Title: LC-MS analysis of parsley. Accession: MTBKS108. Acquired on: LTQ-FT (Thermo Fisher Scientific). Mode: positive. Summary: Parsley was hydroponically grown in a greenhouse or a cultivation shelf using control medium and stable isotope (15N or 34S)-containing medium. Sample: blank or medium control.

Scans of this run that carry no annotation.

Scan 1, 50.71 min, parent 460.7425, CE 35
very strong: 419.4628 442.5310 443.4591 451.1847
strong: 309.2792 310.2921 328.3964 414.3453 415.0810 425.2493

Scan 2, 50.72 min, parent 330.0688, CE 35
very strong: 312.3423
strong: 289.0168 311.2626
medium: 96.8800 114.9576 257.2322 271.1556 284.0168 287.3594 320.6808

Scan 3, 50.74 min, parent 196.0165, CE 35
very strong: 138.0057 154.8741
medium: 139.0484 177.1806 178.1549
weak: 110.0821 133.1186 151.1353 152.9910

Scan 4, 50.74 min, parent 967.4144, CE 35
very strong: 880.0113 916.6188 920.9711 937.5351 948.7888 950.6174
strong: 554.3473 947.3840 952.0027 960.4505

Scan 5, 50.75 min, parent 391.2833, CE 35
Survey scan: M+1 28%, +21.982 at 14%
very strong: 149.0395 280.0316 374.1929
strong: 150.0281 167.1959 168.0770 351.0479 375.1777
medium: 201.7963 278.9918

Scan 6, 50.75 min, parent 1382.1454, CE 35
very strong: 1303.3853

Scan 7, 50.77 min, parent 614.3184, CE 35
very strong: 540.0795
strong: 323.3968 474.4239 527.9781 568.7907 569.9118 573.4204 595.3190 596.5059 600.9984

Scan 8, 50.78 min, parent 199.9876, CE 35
very strong: 158.8433

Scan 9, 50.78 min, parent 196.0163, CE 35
very strong: 138.0534 155.0029
strong: 139.0405
medium: 151.1010 152.0731 178.0594
weak: 95.0327 132.9560 161.1538 163.0916

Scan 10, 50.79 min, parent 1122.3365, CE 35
very strong: 890.2700 990.2163 991.2202
strong: 778.1436 878.1420
medium: 666.3904 678.0853 766.4696 790.1758 891.1781

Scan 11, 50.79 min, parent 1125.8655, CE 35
very strong: 1043.7798
strong: 1108.4172

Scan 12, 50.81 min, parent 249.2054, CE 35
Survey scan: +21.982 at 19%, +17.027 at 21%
very strong: 173.0327
strong: 114.9964 116.9439
medium: 100.9785 174.9659 231.1940
weak: 114.1559

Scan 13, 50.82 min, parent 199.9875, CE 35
very strong: 158.8621

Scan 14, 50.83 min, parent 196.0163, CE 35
very strong: 138.0043 154.8896
strong: 139.0720
medium: 110.0509 133.0518 151.0258 151.9497 178.1818 184.0972 186.8269

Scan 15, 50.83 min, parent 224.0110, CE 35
very strong: 182.9898
strong: 207.1068
medium: 153.0917 200.9717 205.9359 208.0480
weak: 152.1744 205.1412

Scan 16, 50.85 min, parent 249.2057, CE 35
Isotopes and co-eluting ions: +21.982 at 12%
very strong: 172.9818
strong: 114.8952
medium: 101.0468 117.0690 175.0713 231.0345
weak: 203.1676 207.9956

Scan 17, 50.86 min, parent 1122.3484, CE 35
very strong: 990.0950
strong: 878.1688 890.1650
medium: 646.1566 666.1651 758.0662 778.0806 779.2074 991.1625 1103.8883

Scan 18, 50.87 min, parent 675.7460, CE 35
very strong: 367.3929 657.1851 658.1395 659.2149
strong: 541.0409 593.5328 629.9949 634.0203 656.0152 662.1301

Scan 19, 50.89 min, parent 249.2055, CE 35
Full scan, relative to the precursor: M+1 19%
very strong: 173.0114
strong: 115.0382 116.9890
medium: 101.0004 174.9006 231.0939
weak: 193.0732 203.0842

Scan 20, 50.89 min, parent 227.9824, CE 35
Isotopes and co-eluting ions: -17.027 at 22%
very strong: 186.9772
medium: 210.0793

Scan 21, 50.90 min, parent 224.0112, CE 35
very strong: 182.9629
strong: 207.1791 208.1028
medium: 151.9899 153.0334 165.0942 200.8414 205.1911 206.1094
weak: 147.0668

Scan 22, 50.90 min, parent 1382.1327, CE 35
very strong: 1160.1089
medium: 1364.6868

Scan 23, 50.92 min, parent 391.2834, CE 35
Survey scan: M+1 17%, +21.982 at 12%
very strong: 148.9825
strong: 150.0300 166.8880 350.8411 374.3688 375.1982
medium: 278.9763 346.1458 349.9679 356.2767

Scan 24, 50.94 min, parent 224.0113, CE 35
very strong: 182.8471
strong: 207.1792
medium: 152.0155 153.0896 205.0891 206.1030 208.1697

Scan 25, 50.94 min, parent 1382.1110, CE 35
very strong: 1240.2350 1324.6753

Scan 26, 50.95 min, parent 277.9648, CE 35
very strong: 235.1926 236.9195
strong: 231.1924 232.1187 260.0669
medium: 167.2190 219.2296 221.7847 242.2195 259.1476

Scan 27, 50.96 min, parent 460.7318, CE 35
very strong: 419.1640 442.4577
strong: 281.2140 307.1731 331.9279 414.1979 417.8397 437.5092 443.2952
medium: 448.1015

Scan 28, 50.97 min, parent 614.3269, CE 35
very strong: 587.4352 596.2173
strong: 560.8481 566.3632 568.0523 568.9048 571.8419 597.1574
medium: 499.8736 541.1890

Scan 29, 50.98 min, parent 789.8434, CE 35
very strong: 746.6740 772.1126
strong: 511.3381 653.7087 717.4404 751.5168 752.9371 754.5113 771.2666 773.3916

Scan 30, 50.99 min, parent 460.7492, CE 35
very strong: 418.9406 442.9288
strong: 309.3695 310.1610 380.6509 414.1884 417.1074 419.7091 442.0196
medium: 451.7585

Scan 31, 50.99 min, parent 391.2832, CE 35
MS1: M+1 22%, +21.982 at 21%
very strong: 149.0188 149.9693
strong: 227.2382 260.3175 279.7781 348.1349 351.2865 355.7692 374.2541 374.9935

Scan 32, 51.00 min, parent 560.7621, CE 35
very strong: 501.0148 514.8335 519.0189 530.1265 539.1069 542.5742 543.9435 547.9092
strong: 234.0378 534.8515

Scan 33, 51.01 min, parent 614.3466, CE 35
very strong: 596.2999
strong: 265.3312 511.7537 572.7789 577.9708 585.0473 588.7908 593.3699 595.2731 604.8537

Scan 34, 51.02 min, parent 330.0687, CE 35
very strong: 288.9512 312.2778
strong: 283.9725 311.2975
medium: 120.9515 254.9933 269.0633 294.3527 301.3603 313.1594

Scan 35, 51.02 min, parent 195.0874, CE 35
very strong: 137.9445
medium: 89.0197 133.0077 150.9716 153.1275 153.9567 177.0539
weak: 135.1007

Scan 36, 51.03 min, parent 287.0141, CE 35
very strong: 245.9673 269.1833
strong: 268.3161
medium: 174.8205 189.0473 222.9869 225.1251 242.2928 259.3091 266.1169

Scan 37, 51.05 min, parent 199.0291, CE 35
very strong: 157.9193
strong: 83.0507 96.9760
medium: 68.9591 81.0272 95.1220 106.9951 111.0744 114.1071 121.0519

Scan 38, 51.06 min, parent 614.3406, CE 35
very strong: 567.8278 596.2081 596.9865
strong: 256.7202 339.0397 478.9894 508.9610 569.3031 570.9692 597.8950

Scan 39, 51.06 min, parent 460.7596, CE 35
very strong: 419.1958 442.2348 443.0759
strong: 414.4495 415.1693 424.1446 424.8056 447.8048
medium: 191.0164 397.1514

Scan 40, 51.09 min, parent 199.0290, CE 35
very strong: 157.9854
strong: 83.0099 97.0023 106.9896 121.0537
medium: 68.9749 81.0159 93.0742 95.0388 111.0971

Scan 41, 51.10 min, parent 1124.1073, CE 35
very strong: 992.4309
strong: 878.8833 881.1815 965.8116 990.2543 1087.6890
medium: 556.4791 568.0095

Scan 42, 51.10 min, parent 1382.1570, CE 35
very strong: 689.2153 1085.6646 1366.3896

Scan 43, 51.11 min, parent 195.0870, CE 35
very strong: 138.0111
medium: 89.1028 110.0382 133.0724 151.0316 153.9862 177.1325
weak: 134.9954 149.0744

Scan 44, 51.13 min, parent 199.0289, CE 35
very strong: 157.8834
strong: 80.9860 97.0186 121.0431
medium: 68.9613 93.0512 94.8755 100.0834 106.9655 111.0970

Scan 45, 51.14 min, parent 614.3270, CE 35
very strong: 567.8687 596.1868
strong: 474.9518 525.8030 531.2031 532.9581 549.8594 570.8179 573.0253 578.6722

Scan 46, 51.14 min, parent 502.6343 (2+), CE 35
very strong: 484.1622 485.3332
strong: 247.0817 351.1432 397.3811 412.0659 428.5582 439.4709 461.5293 488.0251

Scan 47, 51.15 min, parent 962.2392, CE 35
very strong: 794.1192 880.8579 915.8090 943.4366
strong: 513.3047 919.5317 944.5742
medium: 701.8703 899.8864

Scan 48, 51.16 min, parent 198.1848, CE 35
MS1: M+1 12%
very strong: 82.9823 95.0171 97.0969 107.0595 121.0281 156.8230
strong: 68.9491 81.0221 92.9805 111.1461

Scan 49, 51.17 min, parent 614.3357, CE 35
very strong: 596.3537
strong: 476.7469 520.7303 525.3788 556.0804 567.9326 570.8712 593.8558 595.5707
medium: 413.9120

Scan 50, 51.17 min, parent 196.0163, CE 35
very strong: 138.0005 154.8833
strong: 139.0478
medium: 133.0830 151.0709 152.0191 177.0361 178.0385
weak: 111.0447 161.0827

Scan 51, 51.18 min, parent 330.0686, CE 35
very strong: 312.2950
strong: 288.9732 311.2859
medium: 252.1440 253.8034 255.1686 284.8751 287.7372 298.1032 306.8180

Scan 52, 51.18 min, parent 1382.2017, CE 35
very strong: 1292.0023

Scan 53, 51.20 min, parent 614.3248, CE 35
very strong: 367.1898 456.0247 593.3315 595.8245
strong: 476.1047 501.0139 567.6639 586.0560 586.9515 596.5291

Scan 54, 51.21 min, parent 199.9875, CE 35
very strong: 158.8846

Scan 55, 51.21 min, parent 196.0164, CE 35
very strong: 138.0283 154.9103
medium: 89.0032 139.1213 151.0834 177.2206 178.0498 184.2140
weak: 151.9551

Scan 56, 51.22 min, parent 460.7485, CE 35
very strong: 418.9416 442.0991 443.2023
strong: 372.2816 415.1109 416.8309 443.8807 451.4430
medium: 309.7978 419.7689

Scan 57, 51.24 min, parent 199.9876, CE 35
very strong: 158.8536

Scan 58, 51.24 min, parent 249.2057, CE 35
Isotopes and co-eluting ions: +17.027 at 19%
very strong: 172.9900
strong: 114.9609
medium: 116.9650 174.8824 193.1404 207.9828 231.1539
weak: 100.9816 203.0686

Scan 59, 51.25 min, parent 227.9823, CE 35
very strong: 186.9377

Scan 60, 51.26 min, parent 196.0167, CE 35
very strong: 137.9826 154.8539
strong: 138.9881
medium: 133.0271 150.9553 151.9928 177.0717 178.0531 184.1728

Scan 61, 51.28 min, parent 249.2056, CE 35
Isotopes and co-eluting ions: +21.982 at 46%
very strong: 172.9834
strong: 114.9646
medium: 101.0484 116.9633 174.9974 231.1116
weak: 190.9786 203.1133 207.9814 209.0147

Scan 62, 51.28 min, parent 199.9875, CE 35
very strong: 158.8555

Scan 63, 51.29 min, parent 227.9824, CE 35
very strong: 186.9199
medium: 210.2086

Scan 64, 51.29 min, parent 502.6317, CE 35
very strong: 485.2758
strong: 304.2877 385.3753 428.1088 457.4471 465.6751 481.1965 484.1523 488.3355 493.3069

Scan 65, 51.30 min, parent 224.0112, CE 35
very strong: 182.9315
strong: 207.0928
medium: 152.0099 153.1309 200.9541 205.2129 208.1393
weak: 181.1865

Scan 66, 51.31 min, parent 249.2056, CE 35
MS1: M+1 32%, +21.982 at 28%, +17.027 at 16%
very strong: 173.0429
strong: 114.8947 231.0694
medium: 100.9474 116.9850 175.0273 208.0541

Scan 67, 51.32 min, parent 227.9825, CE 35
very strong: 186.8406
medium: 210.0882

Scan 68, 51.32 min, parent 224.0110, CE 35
very strong: 182.9556
strong: 207.0316
medium: 153.1314 200.9397 206.1050 208.1103
weak: 152.0392

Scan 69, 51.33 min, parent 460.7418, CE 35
very strong: 419.1647 442.1432 443.2314
strong: 409.2321 415.1785 451.2520
medium: 183.9177 399.0238 400.1449 440.0573

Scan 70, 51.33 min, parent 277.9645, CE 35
very strong: 235.2497 236.7966
strong: 231.2293 241.1758 259.0747 260.1866
medium: 171.9199 180.8639 250.2374 255.0655

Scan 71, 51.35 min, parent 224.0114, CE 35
very strong: 182.8707
strong: 207.1428
medium: 153.1604 164.9804 200.8443 208.0468
weak: 206.1778

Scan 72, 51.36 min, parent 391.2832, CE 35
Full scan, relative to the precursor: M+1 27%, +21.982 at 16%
very strong: 148.9936 149.9461
strong: 166.9489 279.9896 350.8571 357.2553 364.3688 371.7618 374.4000
medium: 356.0822

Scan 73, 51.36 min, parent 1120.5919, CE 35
very strong: 758.2397 990.2317 1102.5493
strong: 779.7981 878.2618 1082.3884

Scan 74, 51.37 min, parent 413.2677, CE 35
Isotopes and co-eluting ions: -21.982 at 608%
very strong: 301.2624 394.9517
strong: 273.1455 372.2558
medium: 128.9967 316.9469 339.6763 370.7960 393.3911 403.9797

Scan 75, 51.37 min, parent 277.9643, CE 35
very strong: 235.1767 236.8207
strong: 231.0789 259.2169 260.2062 268.3318
medium: 131.8463 146.9902 248.3024 254.8297

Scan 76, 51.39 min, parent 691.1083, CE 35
very strong: 645.0717 670.2932 672.7534
strong: 243.1627 382.1830 634.2245 640.5402 644.1453 673.5388 686.2381

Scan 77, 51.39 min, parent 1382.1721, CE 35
very strong: 1181.8767 1361.2205

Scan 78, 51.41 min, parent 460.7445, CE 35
very strong: 418.8700 442.4334 443.1378
strong: 327.2792 425.1848 429.8090 438.3553 440.3085 444.9543 445.9794

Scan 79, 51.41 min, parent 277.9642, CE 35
very strong: 235.2506 237.0180 259.2103
strong: 189.0715 231.1590 260.0506
medium: 234.1714 249.2135 254.2313 265.8481

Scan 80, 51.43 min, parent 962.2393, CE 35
very strong: 835.1701 920.7368 924.3891
strong: 943.3606
medium: 799.0586 945.0443

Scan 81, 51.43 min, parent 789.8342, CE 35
very strong: 536.8647 744.7088 752.8693 771.3576 772.3253
strong: 648.8867 676.6439 731.7186 751.2317 775.7186

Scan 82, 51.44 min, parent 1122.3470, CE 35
very strong: 878.1896 990.1489
strong: 778.2454 890.0227 991.2625
medium: 729.2832 766.2065 790.2209 879.0547 891.2150

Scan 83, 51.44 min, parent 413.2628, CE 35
very strong: 301.2870 395.4073
strong: 371.8788 394.2469
medium: 183.2295 311.9927 313.2070 325.4004 339.1896 369.1856

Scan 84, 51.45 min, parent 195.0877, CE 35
very strong: 137.9512
medium: 88.9378 133.0538 151.0444 153.9523 177.0832

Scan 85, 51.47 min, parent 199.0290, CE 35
very strong: 157.9845
strong: 83.0161 96.9866
medium: 68.9095 92.9676 94.9939 107.0460 111.0934 113.9936 121.0706

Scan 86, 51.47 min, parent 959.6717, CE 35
very strong: 887.2544 918.3412 940.8667
strong: 916.6887 924.5025 951.1107

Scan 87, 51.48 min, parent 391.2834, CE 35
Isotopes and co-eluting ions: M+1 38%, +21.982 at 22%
very strong: 148.9912 279.9307 374.1557 374.9414
strong: 149.9940 166.9764 168.0142 278.9915 351.1120
medium: 365.1264

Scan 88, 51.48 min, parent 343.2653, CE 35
very strong: 325.2964
medium: 307.3475
weak: 302.0139

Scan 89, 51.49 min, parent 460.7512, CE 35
very strong: 419.2448 442.2046 443.1776
strong: 177.1935 339.1992 414.0622 416.4194 425.1259
medium: 424.0667 452.3425

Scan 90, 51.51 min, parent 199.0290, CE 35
very strong: 157.9684
strong: 69.0222 82.9946 97.0146 107.0410 121.1274
medium: 80.9712 93.0738 95.0706 111.0666

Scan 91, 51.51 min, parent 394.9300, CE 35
very strong: 377.0194
strong: 358.9587
medium: 149.0891 187.1727 255.2436 337.7006 339.0086 348.1364 367.2106 375.9633

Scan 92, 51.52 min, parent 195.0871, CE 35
very strong: 137.9721
strong: 177.0871
medium: 89.0443 133.0474 151.1030 153.9599
weak: 135.0840 152.0683

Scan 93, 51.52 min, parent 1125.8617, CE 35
very strong: 1079.2482
strong: 1107.7327

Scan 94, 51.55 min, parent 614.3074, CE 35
very strong: 567.8476 572.6716 595.5239 596.3240
strong: 350.1163 434.8547 507.1887 553.7352 576.2197 578.6092

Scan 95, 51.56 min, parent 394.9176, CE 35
very strong: 377.3042
strong: 335.0941 348.9251 358.6848
medium: 239.0131 251.0883 280.2251 321.2950 341.0929 385.8313

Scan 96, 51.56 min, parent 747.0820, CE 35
very strong: 700.7610 729.0272 729.8409
strong: 570.6028 651.0074 685.2711 692.2509 722.2183 723.0284 733.1367

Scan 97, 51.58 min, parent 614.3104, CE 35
very strong: 416.5018 554.6590 567.8318 582.0873 586.7953 590.7425 595.9121 604.7628
strong: 552.8510 576.8156

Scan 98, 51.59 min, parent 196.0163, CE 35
very strong: 137.9808 154.8940
medium: 139.0130 151.9973 178.0309 184.1899
weak: 110.0483 152.9991 177.0967 188.1454

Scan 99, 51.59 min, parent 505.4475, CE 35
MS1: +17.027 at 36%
very strong: 254.7338 313.2554
strong: 231.2099 459.1254 461.6880 463.9639 467.1111 483.2273 485.4256 487.3797

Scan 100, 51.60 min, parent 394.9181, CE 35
very strong: 377.3890
strong: 371.6972 376.1172
medium: 132.9156 249.1373 266.7040 338.9304 348.3996 350.2354 366.0595
